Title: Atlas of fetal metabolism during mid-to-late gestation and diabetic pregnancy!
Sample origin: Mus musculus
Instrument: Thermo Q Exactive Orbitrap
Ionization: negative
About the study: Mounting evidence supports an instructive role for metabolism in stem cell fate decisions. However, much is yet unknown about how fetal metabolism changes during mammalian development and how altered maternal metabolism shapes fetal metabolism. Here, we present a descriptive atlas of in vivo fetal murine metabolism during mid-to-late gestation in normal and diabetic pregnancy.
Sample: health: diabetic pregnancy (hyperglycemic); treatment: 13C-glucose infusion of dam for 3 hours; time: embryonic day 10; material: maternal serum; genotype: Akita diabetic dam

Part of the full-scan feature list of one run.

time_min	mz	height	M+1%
10.79	697.115	1.7e4	-
10.79	600.979	1.7e4	-
10.79	183.101	1.6e4	-
10.79	521.054	1.6e4	-
10.79	155.070	1.3e4	-
10.79	522.061	1.3e4	-
10.85	87.007	5.2e5	14
10.85	294.992	4.4e5	14
10.85	421.001	1.9e5	39
10.85	619.035	1.9e5	63
10.85	408.036	1.8e5	32
10.85	503.003	1.5e5	36
10.85	217.014	1.5e5	-
10.85	427.008	1.2e5	-
10.85	192.012	1.2e5	-
10.85	524.986	1.0e5	39
10.85	402.105	9.2e4	27
10.85	147.028	8.8e4	-
10.85	182.971	8.5e4	-
10.85	428.011	6.2e4	46
10.85	114.017	5.9e4	-
10.85	425.001	5.6e4	-
10.85	406.991	5.5e4	-
10.85	330.951	5.4e4	-
10.85	169.010	5.4e4	-
10.85	407.003	5.4e4	-
10.85	408.955	5.1e4	-
10.85	616.113	5.0e4	34
10.85	635.008	4.4e4	-
10.85	478.959	4.1e4	-
10.85	507.155	4.1e4	-
10.85	216.019	4.0e4	-
10.85	312.941	3.8e4	-
10.85	232.987	3.8e4	-
10.85	526.948	3.7e4	-
10.85	374.957	3.7e4	-
10.85	128.010	3.5e4	-
10.85	500.082	3.5e4	-
10.85	130.997	3.2e4	-
10.85	338.987	3.1e4	-
10.85	84.020	3.1e4	-
10.85	408.008	2.6e4	-
10.85	154.997	2.5e4	-
10.85	216.010	2.3e4	-
10.85	540.958	2.0e4	-
10.85	137.034	1.6e4	-
10.85	714.088	1.6e4	-
10.85	169.122	1.5e4	-
10.85	298.002	1.5e4	-
10.85	166.974	1.5e4	-
10.85	169.085	1.4e4	-
10.85	834.045	1.4e4	-
10.85	642.020	1.4e4	-
10.85	185.056	1.4e4	-
10.85	167.052	1.3e4	-
10.85	141.090	1.2e4	-
10.90	264.951	3.3e5	12
10.90	182.987	9.7e4	-
10.90	191.001	8.1e4	-
10.90	235.169	7.5e4	-
10.90	267.961	6.0e4	-
10.90	175.023	5.4e4	-
10.90	184.932	3.7e4	-
10.90	88.002	2.1e4	-
10.90	738.991	2.0e4	-
10.90	148.060	1.3e4	-
10.90	143.011	1.2e4	-
10.95	310.977	2.1e5	19
10.95	189.123	1.1e5	-
10.95	184.967	5.8e4	-
10.95	145.122	2.5e4	-
10.95	381.201	1.9e4	-
10.95	144.065	1.5e4	-
10.95	118.903	1.3e4	-
11.01	234.982	1.7e5	19
11.01	182.897	9.9e4	-
11.01	332.959	8.1e4	21
11.01	424.088	3.7e4	-
11.01	184.893	3.5e4	-
11.01	348.932	1.7e4	-
11.01	186.113	1.7e4	-
11.01	367.072	1.5e4	-
11.01	290.949	1.3e4	-
11.07	131.081	2.4e5	6
11.07	182.955	9.4e4	-
11.07	251.040	6.9e4	-
11.07	184.951	3.0e4	-
11.07	182.945	2.8e4	-
11.07	286.933	2.8e4	-
11.07	411.041	2.5e4	-
11.07	273.022	2.3e4	-
11.07	430.936	1.4e4	-
11.13	185.028	3.1e4	-
11.13	335.046	2.4e4	-
11.18	183.029	9.5e4	-
11.18	182.929	4.8e4	-
11.18	274.975	3.4e4	-
11.18	166.050	2.4e4	-
11.18	182.982	2.2e4	-
11.18	354.941	1.7e4	-
11.18	446.069	1.1e4	-
11.18	340.946	1.1e4	-
11.24	169.085	1.2e4	-
11.30	190.946	3.8e4	-
11.30	187.119	2.4e4	-
11.30	351.010	1.8e4	-
11.30	467.955	1.7e4	-
11.30	521.981	1.7e4	-
11.36	184.934	3.1e4	-
11.36	216.917	1.2e4	-
11.42	159.112	1.5e5	-
11.42	386.032	8.5e4	-
11.42	279.071	7.7e4	-
11.42	199.105	5.0e4	-
11.42	243.095	3.3e4	-
11.42	301.053	3.0e4	-
11.42	176.934	2.7e4	-
11.42	265.077	2.6e4	-
11.42	159.892	2.4e4	-
11.42	305.069	2.0e4	-
11.42	94.969	1.8e4	-
11.42	254.912	1.6e4	-
11.42	408.014	1.6e4	-
11.42	341.045	1.5e4	-
11.48	240.869	5.5e4	-
11.48	238.869	4.2e4	-
11.48	162.892	3.4e4	-
11.48	237.870	3.3e4	-
11.48	234.871	3.3e4	-
11.48	184.895	2.9e4	-
11.48	242.871	2.3e4	-
11.48	156.893	2.2e4	-
11.48	239.870	2.2e4	-
11.48	160.891	2.1e4	-
11.48	214.938	2.1e4	-
11.48	236.869	1.9e4	-
11.48	276.894	1.4e4	-
11.48	164.894	1.4e4	-
11.48	161.892	1.3e4	-
11.48	158.892	1.2e4	-
11.54	174.945	1.2e5	-
11.54	216.927	7.0e4	-
11.54	248.022	4.6e4	-
11.54	134.971	3.7e4	-
11.54	252.923	2.8e4	-
11.54	182.998	2.7e4	-
11.54	236.920	2.7e4	-
11.54	274.905	1.5e4	-
11.54	258.902	1.5e4	-
11.54	408.889	1.4e4	-
11.60	94.991	7.2e4	-
11.60	196.927	4.8e4	-
11.60	194.939	3.0e4	-
11.60	254.918	2.5e4	-
11.60	204.032	1.6e4	-
11.66	224.914	8.9e4	-
11.66	204.912	6.6e4	-
11.66	286.012	3.8e4	-
11.66	240.888	2.4e4	-
11.66	238.909	2.4e4	-
11.66	294.903	2.3e4	-
11.66	272.018	2.1e4	-
11.66	307.994	1.8e4	-
11.66	134.924	1.4e4	-
11.72	158.942	1.3e5	-
11.72	206.045	8.7e4	-
11.72	136.960	6.4e4	-
11.72	206.948	5.8e4	-
11.72	328.923	4.5e4	-
11.72	264.907	3.1e4	-
11.72	260.891	3.0e4	-
11.72	174.916	2.9e4	-
11.72	290.028	2.8e4	-
11.72	312.010	2.3e4	-
11.72	162.959	2.2e4	-
11.72	198.916	1.8e4	-
11.72	220.898	1.7e4	-
11.72	167.943	1.6e4	-
11.72	280.881	1.4e4	-
11.72	310.876	1.3e4	-
11.72	354.877	1.2e4	-
11.77	122.966	2.4e5	-
11.77	188.938	1.5e5	-
11.77	118.950	1.1e5	-
11.77	184.966	9.8e4	-
11.77	228.930	8.6e4	-
11.77	140.976	8.3e4	-
11.77	250.947	4.9e4	-
11.77	180.951	3.4e4	-
11.77	244.905	3.1e4	-
11.77	231.991	2.9e4	-
11.77	394.076	2.6e4	-
11.77	182.982	1.8e4	-
11.77	358.878	1.8e4	-
11.77	360.867	1.8e4	-
11.77	400.859	1.7e4	-
11.77	398.871	1.5e4	-
11.77	171.959	1.4e4	-
11.77	378.878	1.4e4	-
11.77	336.868	1.4e4	-
